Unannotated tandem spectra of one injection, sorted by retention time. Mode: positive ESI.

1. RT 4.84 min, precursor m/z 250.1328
Peak m/z	Intensity %
77.0414	3
91.0559	3
98.0565	10
107.0832	5
120.0475	3
128.0553	2
130.0657	4
145.0477	4
146.0544	4
154.0650	4
157.0394	3
158.0632	3
159.0359	3
163.0607	6
164.0704	3
165.0682	5
166.0748	4
172.0363	7
180.0782	3
181.0850	5
183.1063	4
188.0338	2
196.1106	100
197.1164	17
210.1264	22
211.1337	5
213.1164	3
222.0901	3

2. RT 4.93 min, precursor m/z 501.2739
Peak m/z	Intensity %
114.0550	6
178.0841	2
182.0958	4
196.1116	100
197.1155	14
198.1190	2
210.0905	36
210.1271	78
211.0960	6
211.1313	14
486.2458	2
501.2739	52

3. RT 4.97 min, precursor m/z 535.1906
Peak m/z	Intensity %
127.0514	15
144.0246	11
182.0965	9
183.1062	23
190.1026	9
196.1108	100
197.1166	19
199.1462	10
217.1557	9
244.1376	14
262.0545	98
262.1531	9
263.0557	26
264.1298	13
297.1307	10
316.1798	12
421.2212	12
429.2327	22
430.2393	15
447.2418	72
448.2396	12
463.7496	10
465.2481	40
466.2720	12
472.3188	11
522.2914	10
533.3431	14
533.3866	14

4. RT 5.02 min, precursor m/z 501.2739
Peak m/z	Intensity %
196.1120	27
197.1154	4
210.1272	100
211.1308	21
212.1355	2
499.2578	8
501.2728	2

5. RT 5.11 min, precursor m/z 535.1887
Peak m/z	Intensity %
182.0959	100
183.0991	18
262.0527	30
263.0560	3

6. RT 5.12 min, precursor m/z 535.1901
Peak m/z	Intensity %
134.0659	2
147.1135	2
150.0533	2
158.0576	3
165.0717	2
167.0216	4
173.1287	3
182.0952	100
183.0999	15
184.9974	2
186.1411	2
187.1465	2
187.9815	3
204.1325	3
228.1231	2
232.0665	2
236.1308	2
245.1509	3
262.0520	31
263.0535	9
271.2031	2
291.1505	2
308.1489	2
323.1340	3
353.1935	2
452.5382	2
496.3007	3
498.3445	4

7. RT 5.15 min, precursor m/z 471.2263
Peak m/z	Intensity %
95.0857	3
105.0701	3
123.0655	2
129.0768	3
134.1030	3
136.0766	3
146.0605	11
158.0562	4
158.0914	3
159.1162	3
163.1132	4
164.0697	9
168.0766	3
170.0910	8
181.0632	3
182.0951	12
194.0966	3
195.0987	6
196.1118	4
197.1261	3
198.0911	100
199.0941	22
200.0986	3
274.1440	36
275.1530	5
333.1898	3
357.2774	3
429.2638	4

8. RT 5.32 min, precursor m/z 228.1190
Peak m/z	Intensity %
117.0603	3
128.0529	5
130.0388	3
130.0619	3
135.0457	3
141.0595	3
146.0614	7
147.0438	4
148.0401	2
150.0518	2
153.0625	3
156.0453	5
162.0532	5
163.0644	8
164.0722	3
165.0687	31
166.0729	11
167.0736	9
174.0531	13
180.0790	10
181.0900	11
182.0952	100
183.1007	24
184.1026	3
185.9281	2
198.0668	15
199.0687	4
212.0956	3

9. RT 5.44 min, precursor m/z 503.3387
Peak m/z	Intensity %
91.0532	7
105.0728	8
121.1019	7
123.1179	7
129.0680	5
147.1104	6
159.1154	6
175.1478	21
179.1281	6
182.0956	100
183.0738	6
183.1033	12
191.1060	8
196.1114	13
199.1492	8
201.1278	8
201.1626	10
210.1245	6
219.1396	6
221.1320	6
223.1485	6
232.1587	6
233.1574	10
320.9442	6
326.3732	6
339.0994	5
439.3235	7
485.3311	6

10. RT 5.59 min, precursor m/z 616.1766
Peak m/z	Intensity %
267.1039	1
308.2385	1
337.1054	1
389.7220	1
443.7923	1
454.2360	1
466.7300	1
492.2839	1
498.1563	2
502.7328	1
555.1646	4
557.0895	2
557.1625	44
558.1653	18
559.1677	5
560.1575	1
598.1729	1
613.3748	1
614.1767	6
616.1747	100

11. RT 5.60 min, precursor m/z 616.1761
Peak m/z	Intensity %
149.0101	1
196.1107	1
200.1144	1
228.9884	1
249.0322	1
302.0797	1
348.9551	1
391.1996	1
477.9796	1
498.1479	3
499.1483	1
540.0079	1
542.9365	1
543.1463	1
555.0295	1
555.1624	2
556.1729	2
557.1644	46
558.1657	24
558.3016	1
559.1642	2
583.7131	1
598.3061	1
599.1540	1
613.5353	1
614.1294	1
614.1846	5
616.1743	100

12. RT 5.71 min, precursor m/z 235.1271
Peak m/z	Intensity %
118.0606	2
122.0608	2
147.0436	4
163.0618	6
165.0782	3
167.0733	4
169.0891	3
170.0942	2
174.0550	3
176.0692	2
180.0801	2
181.0843	3
182.0964	100
183.1002	18
184.1079	2
196.1104	40
196.1993	2
197.1149	8

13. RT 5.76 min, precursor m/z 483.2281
Peak m/z	Intensity %
182.0964	12
183.0800	5
196.1117	4
210.0908	100
211.0934	15

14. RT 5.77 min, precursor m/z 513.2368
Peak m/z	Intensity %
84.0834	2
111.0822	3
146.0612	15
147.0602	4
148.0773	15
158.0562	4
164.0717	22
165.0708	3
170.0941	3
198.0895	48
199.0936	14
210.1318	3
228.0985	4
240.1009	69
241.1051	10
250.1372	2
257.1329	2
258.1528	2
274.1431	100
275.1447	17
276.1582	6
373.1556	2
447.2361	2

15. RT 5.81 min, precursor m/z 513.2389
Peak m/z	Intensity %
126.0494	3
142.0794	3
144.1019	3
163.1481	3
164.0838	3
173.1383	4
182.0964	16
182.1934	3
183.0767	10
191.0881	3
193.0544	4
198.9605	3
224.1059	100
225.1111	10
229.1856	4
247.2016	3
255.1682	3
259.2031	3
273.9476	2
274.1422	3
295.1093	3
299.0454	3
313.9781	3
337.9613	3
385.0386	3
420.9120	3
454.2045	3
486.1552	3

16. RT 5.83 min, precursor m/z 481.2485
Peak m/z	Intensity %
117.0623	5
125.0160	4
134.0266	5
141.0667	3
143.0909	5
154.0733	4
160.0428	4
167.0273	3
178.9300	4
182.0980	4
196.1111	100
197.1130	13
201.1620	4
210.1270	85
211.1294	23
212.1297	4
224.0430	3
230.1964	3
259.1214	4
277.1790	4
299.1558	4
351.2190	4
411.1511	4
420.3377	4
427.2102	4
466.2301	4
478.3618	3
481.2475	44

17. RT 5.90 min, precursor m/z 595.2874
Peak m/z	Intensity %
79.0547	5
81.0708	5
119.1159	5
121.1020	6
131.0891	8
141.0727	5
149.1391	4
151.1488	6
155.0080	9
163.0617	5
163.1455	9
165.1308	5
173.0195	13
177.1681	14
182.0961	8
243.2115	5
244.2205	4
245.2298	7
261.0341	13
261.2177	20
335.2565	100
336.2655	16
349.1073	5
349.2102	4
358.9031	5
491.1704	4
577.3277	5
593.2928	6

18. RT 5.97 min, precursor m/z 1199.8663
Peak m/z	Intensity %
413.2655	14
414.2662	4
415.2807	100
416.2845	24
417.2888	3
433.2914	26
434.2946	6
807.5731	18
808.5778	8
809.5793	2

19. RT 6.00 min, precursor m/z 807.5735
Peak m/z	Intensity %
129.1015	13
136.0768	12
146.0629	8
149.1291	11
159.0895	11
182.0984	9
187.0858	10
191.1723	8
201.1637	14
203.1818	11
205.1957	22
257.2120	8
303.1511	10
314.2158	9
379.1480	10
380.1482	9
393.3471	11
413.2650	100
414.2715	34
415.2792	57
416.2793	10
417.2824	11
427.2105	8
433.2862	10
439.3550	25
440.3528	12
639.3365	10
785.5424	8

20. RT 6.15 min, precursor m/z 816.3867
Peak m/z	Intensity %
103.0533	7
136.0747	7
173.1322	7
192.1849	8
201.0021	12
201.1591	9
203.0155	19
206.1977	11
209.1267	7
217.0845	7
237.1212	7
239.0168	7
241.0264	7
247.1645	7
257.0253	9
315.0282	16
331.0297	7
359.0222	45
361.0375	57
377.0322	66
439.3537	9
441.3643	7
499.6552	7
500.2337	8
695.4144	8
715.8820	7
769.3705	8
816.3883	100

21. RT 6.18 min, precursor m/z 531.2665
Peak m/z	Intensity %
196.1116	25
197.1151	5
210.1270	100
211.1304	14
212.1294	2
439.2723	10
440.2744	3
483.2584	3
529.3691	3

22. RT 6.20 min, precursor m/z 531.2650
Peak m/z	Intensity %
119.0848	4
125.0586	4
128.9557	4
154.0842	4
155.0147	4
159.0812	4
196.1114	41
205.0593	4
210.1282	100
211.1287	21
217.0554	4
228.9128	6
236.0248	4
257.0379	4
273.8041	4
300.0226	4
304.0983	4
325.1728	8
381.2980	4
390.3372	4
402.1131	4
433.2881	4
438.2642	4
439.2745	18
441.2802	5
528.3588	16
529.3666	9
531.2694	7

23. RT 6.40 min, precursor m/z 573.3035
Peak m/z	Intensity %
98.9877	6
107.0516	3
139.1150	3
153.9999	3
155.0115	13
173.0205	6
184.0708	3
196.1154	19
210.1316	2
227.1995	3
237.0581	4
239.2421	4
265.0301	3
288.8703	2
302.8435	3
313.2730	100
314.2766	20
366.1828	3
401.2882	4
446.9865	2
491.2925	3
503.3130	3
511.2955	3
518.3322	3
519.9509	3
522.6171	3
549.3312	3
555.2966	3

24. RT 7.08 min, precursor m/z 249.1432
Peak m/z	Intensity %
146.0602	5
177.0793	2
181.0892	5
183.1026	4
196.1115	100
197.1153	18
198.1244	2
210.1270	10
211.1315	4

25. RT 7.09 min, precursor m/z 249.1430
Peak m/z	Intensity %
118.0626	2
146.0591	4
147.0701	3
162.0532	3
177.0775	6
180.0776	3
181.0879	2
195.1076	3
196.1115	100
197.1148	20
210.1283	13
211.1346	4
226.8988	2

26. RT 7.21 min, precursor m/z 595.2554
Peak m/z	Intensity %
165.0771	5
180.0978	7
183.0150	6
207.0384	4
211.9310	5
276.0370	6
281.1666	6
321.1997	7
356.1743	5
376.2937	5
414.3155	5
439.2309	5
447.2136	5
449.2379	4
451.2344	6
462.2340	6
463.2075	5
476.2211	5
476.3023	5
477.2251	13
477.2735	5
498.2269	5
532.2339	4
533.2683	5
551.2649	100
551.3431	7
552.2686	38
553.2822	16

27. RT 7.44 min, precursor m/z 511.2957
Peak m/z	Intensity %
104.1085	8
125.0000	3
184.0739	8
196.1109	36
197.1143	7
210.1276	100
211.1296	22
224.1473	3
238.1580	4
496.2746	3
511.2926	21

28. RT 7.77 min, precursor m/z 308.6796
Peak m/z	Intensity %
118.9879	5
165.0826	5
166.0689	5
173.0971	4
174.0887	6
180.0778	8
181.0331	4
195.1061	15
196.1112	97
197.1172	19
198.1068	5
199.1159	5
200.8594	8
210.0885	4
210.1270	100
211.1305	15
216.8722	5
218.8664	17
220.8856	5
236.1299	5
238.1137	4
250.1086	12
250.1361	5
263.1127	10
265.1335	66
267.0897	5
282.1221	5
285.1014	4

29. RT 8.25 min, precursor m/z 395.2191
Peak m/z	Intensity %
116.9725	19
116.9832	20
131.0005	28
145.0149	22
148.9625	23
149.0106	15
150.9572	12
156.9803	12
157.0159	24
158.9951	33
163.0263	13
167.0353	13
170.9948	42
173.0101	42
174.9897	100
177.0032	37
179.0012	15
181.0499	18
184.9872	13
185.0085	20
189.0043	80
191.0019	22
191.0182	23
195.0709	12
199.0266	26
203.0198	23
313.1650	17
367.1978	17

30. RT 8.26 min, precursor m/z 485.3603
Peak m/z	Intensity %
144.9781	6
149.0129	6
149.9908	7
162.9925	7
167.0375	5
173.0173	6
182.0941	6
187.0396	31
188.0448	6
190.0157	6
192.8696	6
196.1113	13
196.9228	6
198.0758	8
198.1278	6
203.0257	6
210.1336	6
215.1825	6
223.0465	5
237.1362	7
245.0929	6
291.1779	6
297.8128	6
323.8254	7
349.1958	7
376.3600	6
467.3174	9
485.3625	100

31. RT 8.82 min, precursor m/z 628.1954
Peak m/z	Intensity %
167.0564	15
223.0641	67
224.0634	13
225.0441	61
226.0434	11
227.0201	7
227.0461	7
266.9949	16
268.0019	8
281.0516	22
285.0082	43
286.0081	8
297.0806	13
299.0612	100
300.0627	16
301.0543	14
303.0205	23
341.0197	10
355.0685	88
356.0728	31
357.0672	18
359.0294	36
360.0252	9
371.0990	19
372.0966	8
373.0863	16
429.0882	17
430.0874	7

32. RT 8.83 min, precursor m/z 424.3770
Peak m/z	Intensity %
116.9705	13
147.0101	17
148.9589	13
156.9813	27
157.0190	29
158.9988	17
161.0119	13
162.9912	18
167.0367	15
170.9953	46
171.0318	14
172.9875	15
173.0122	32
174.9895	100
176.9878	27
177.0026	23
181.0518	21
185.0141	17
187.0259	20
189.0061	56
191.0003	20
199.0260	23
203.0202	20
217.0360	15
281.1052	13
283.1181	13
341.1940	17
395.2324	21

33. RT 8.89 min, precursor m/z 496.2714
Peak m/z	Intensity %
95.0876	4
134.0592	4
145.1068	4
183.9366	4
192.9760	3
197.1156	4
210.1271	100
211.1476	3
220.1108	5
228.1507	3
285.2072	3
290.8041	3
301.2492	6
310.2142	4
326.2492	4
339.2532	4
352.6948	6
353.1993	7
353.7002	3
362.8069	4
372.2516	6
397.2581	7
411.1736	5
415.7358	3
435.2394	9
452.3120	6
475.2171	3
496.2644	14

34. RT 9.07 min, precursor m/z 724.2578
Peak m/z	Intensity %
101.0720	2
667.2018	5
668.2009	3
669.2040	3
683.2312	100
684.2377	34
685.2310	55
686.2363	8

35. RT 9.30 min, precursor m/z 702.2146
Peak m/z	Intensity %
149.0431	21
167.0545	20
184.0745	34
223.0632	91
224.0590	9
225.0432	51
227.0246	11
267.0004	15
268.9742	10
281.0489	18
285.0074	26
286.0120	13
297.0803	8
299.0640	78
300.0601	25
301.0609	16
303.0181	18
341.0185	19
355.0700	100
356.0665	37
357.0701	15
359.0275	84
360.0267	25
361.0214	18
371.1012	29
372.1059	9
373.0796	21
429.0866	25

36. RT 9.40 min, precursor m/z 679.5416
Peak m/z	Intensity %
90.0618	8
136.9093	5
142.9372	21
162.9056	6
167.9773	5
185.0073	5
191.8988	8
211.1388	6
241.1093	5
250.9167	7
266.2475	5
284.8482	7
286.8224	5
294.2903	8
308.2889	17
326.3100	8
327.3108	6
365.1563	6
470.2526	8
471.4259	5
495.2632	6
520.5037	5
525.0187	5
538.5216	100
539.5205	37

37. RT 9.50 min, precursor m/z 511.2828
Peak m/z	Intensity %
96.0454	7
125.0974	6
137.1557	6
142.9384	100
142.9675	8
147.1167	6
160.9501	5
160.9741	6
169.9229	5
175.1738	7
180.0773	5
185.1130	6
318.9936	7
363.7945	7
509.2775	5

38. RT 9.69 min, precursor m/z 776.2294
Peak m/z	Intensity %
167.0543	13
223.0618	29
224.0641	10
225.0452	20
267.0013	9
281.0523	16
285.0096	23
286.0107	7
297.0833	10
299.0620	65
300.0627	18
301.0611	8
303.0168	8
341.0142	9
355.0685	100
356.0678	40
357.0674	16
359.0284	42
360.0284	15
361.0247	7
371.0999	30
372.1033	9
373.0883	9
415.0337	10
429.0902	14
430.0946	11
445.1218	10
446.1230	7

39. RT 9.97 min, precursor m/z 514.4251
Peak m/z	Intensity %
95.0883	6
111.0424	6
167.0423	7
169.9216	9
182.9579	6
190.9041	11
228.2470	6
252.2687	6
253.2774	7
264.2686	36
265.2725	45
266.2795	16
283.2751	12
291.8268	7
353.1949	7
369.1706	6
388.1061	6
498.3793	7
514.4301	100

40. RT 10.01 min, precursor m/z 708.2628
Peak m/z	Intensity %
299.0273	3
317.0299	2
333.0302	2
333.0712	4
383.0770	3
433.1250	4
611.1700	2
613.1693	3
651.2024	12
652.2069	4
653.2090	6
654.2165	3
667.2368	100
667.7422	4
668.2413	34
668.7349	8
669.2350	50
670.2346	14
671.2231	7
685.2479	7
686.2399	2
687.2451	6
708.2666	3

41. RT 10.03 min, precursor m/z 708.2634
Peak m/z	Intensity %
299.0254	3
301.0213	2
333.0634	5
383.0734	4
417.1166	3
433.1198	5
471.3401	2
611.1769	3
613.1755	5
637.1688	2
651.2081	15
652.2144	6
653.1961	5
654.2138	2
667.2363	100
668.2407	42
668.7390	3
669.2332	41
670.2382	12
671.2149	6
685.2491	7
686.2455	3
687.2463	4
708.2537	5

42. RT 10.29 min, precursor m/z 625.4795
Peak m/z	Intensity %
351.9602	2
393.9676	3
395.9665	2
413.9719	3
415.9656	2
456.0012	3
475.9902	2
476.9924	2
477.9897	9
540.0054	14
541.0164	5
558.0169	5
622.0305	100
623.0345	53
625.4804	22

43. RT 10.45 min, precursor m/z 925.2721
Peak m/z	Intensity %
223.0649	17
224.0600	6
226.0424	7
239.0924	13
281.0497	12
282.0462	8
285.0124	21
297.0809	15
299.0618	47
300.0594	16
301.0643	8
341.0221	11
355.0703	100
356.0711	43
357.0700	28
359.0281	53
360.0283	30
361.0310	7
371.1023	48
372.1060	20
373.0882	22
375.0870	7
429.0902	44
430.0857	20
431.0822	11
445.1241	13
446.1226	10
447.1064	6

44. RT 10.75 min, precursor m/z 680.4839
Peak m/z	Intensity %
101.0699	2
383.1391	4
439.2048	27
440.1991	2
495.2648	100
496.2668	27
497.2735	13
551.3296	91
552.3319	40
553.3323	10
562.5132	4
607.3891	77
608.3972	25
609.3949	9
610.3928	3
663.4576	35
664.4569	18
665.4500	9

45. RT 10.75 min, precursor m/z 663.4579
Peak m/z	Intensity %
147.1149	4
208.8874	3
223.0913	3
268.8241	3
301.0085	3
321.9093	3
342.9847	3
373.1193	3
383.1448	14
384.1408	3
385.1404	4
439.2032	39
440.2055	11
441.2206	5
495.2646	100
496.2667	27
497.2772	20
513.2739	3
545.2032	4
551.3274	53
552.3311	20
553.3329	6
571.4332	3
607.3926	30
608.3948	9
663.4572	15

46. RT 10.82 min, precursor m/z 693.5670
Peak m/z	Intensity %
118.0942	5
190.9035	6
198.8583	6
218.0542	3
235.0002	3
286.0883	3
308.2723	4
342.1820	3
359.1666	5
407.9523	4
409.2250	3
633.1628	4
691.5049	3
693.5655	100

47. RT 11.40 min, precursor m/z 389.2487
Peak m/z	Intensity %
124.0890	6
138.0981	5
169.1038	5
203.0698	7
205.0517	6
251.1411	5
287.1540	7
387.2361	19
387.2720	30
387.3409	5
389.2533	100

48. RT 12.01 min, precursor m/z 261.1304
Peak m/z	Intensity %
118.9738	6
119.0628	7
120.0836	7
135.0942	6
146.0957	6
147.0914	9
148.0914	11
156.9859	6
161.0975	7
162.1001	6
184.0977	6
216.1338	5
219.1270	6
245.1583	7
247.0837	6
261.1303	100

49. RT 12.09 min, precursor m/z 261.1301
Peak m/z	Intensity %
108.0517	3
109.0847	3
121.0720	3
122.0627	3
124.0602	5
132.0555	3
133.0664	3
136.0860	3
147.0812	3
160.1110	3
161.0927	3
163.0795	4
164.0889	3
174.0950	3
187.0897	3
189.0090	3
189.0892	3
199.0985	3
201.0999	4
220.1612	4
242.1689	3
261.1302	100

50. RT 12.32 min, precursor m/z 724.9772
Peak m/z	Intensity %
250.9350	2
582.0137	10
602.0245	4
637.9423	3
661.9561	2
663.9413	3
681.9518	9
683.9519	20
684.9445	4
685.9561	6
701.9638	100
702.9616	14
703.9577	44
704.9587	5
711.9554	7
712.9810	4
713.9534	4
717.7231	2
724.9774	6

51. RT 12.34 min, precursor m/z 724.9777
Peak m/z	Intensity %
560.9915	3
582.0198	10
602.0191	4
617.9307	2
619.9447	2
622.0199	2
637.9509	4
643.9336	2
661.9527	3
663.9437	7
665.9293	3
681.9540	12
682.9588	2
683.9476	22
684.9471	4
685.9559	6
701.9609	100
702.9661	12
703.9567	44
704.9651	2
711.9571	13
713.9620	6

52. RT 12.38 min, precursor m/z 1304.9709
Peak m/z	Intensity %
282.8821	2
681.9525	4
683.9504	20
685.9450	8
701.9602	100
702.9630	19
703.9601	35
704.9751	5
711.9595	11
713.9434	4
1304.9714	21

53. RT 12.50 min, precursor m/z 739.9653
Peak m/z	Intensity %
311.9587	8
373.9692	9
439.9974	10
457.9817	10
520.0090	8
540.0108	27
541.0131	12
541.1287	10
557.1334	9
568.7419	8
582.0165	8
602.0229	72
603.0210	11
622.0289	16
647.9547	8
649.9279	10
649.9659	8
675.9530	14
677.9631	91
678.9864	10
689.6251	9
695.9750	100
696.9872	18
701.9672	18
721.9507	53
722.9619	11
737.9471	10
739.9695	69

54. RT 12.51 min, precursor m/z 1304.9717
Peak m/z	Intensity %
681.9521	3
683.9462	17
685.9512	10
701.9614	100
702.9679	9
703.9592	39
704.9659	3
711.9619	6
712.9650	2
713.9584	3
1304.9720	19

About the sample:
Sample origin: Mus musculus
Acquired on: impact
Study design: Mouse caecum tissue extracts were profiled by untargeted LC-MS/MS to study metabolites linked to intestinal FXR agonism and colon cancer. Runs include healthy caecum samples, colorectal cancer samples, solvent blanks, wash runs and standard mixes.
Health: healthy
Method: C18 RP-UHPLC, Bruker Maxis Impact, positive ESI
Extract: methanol-water (1:1)
Material: caecum tissue
Title: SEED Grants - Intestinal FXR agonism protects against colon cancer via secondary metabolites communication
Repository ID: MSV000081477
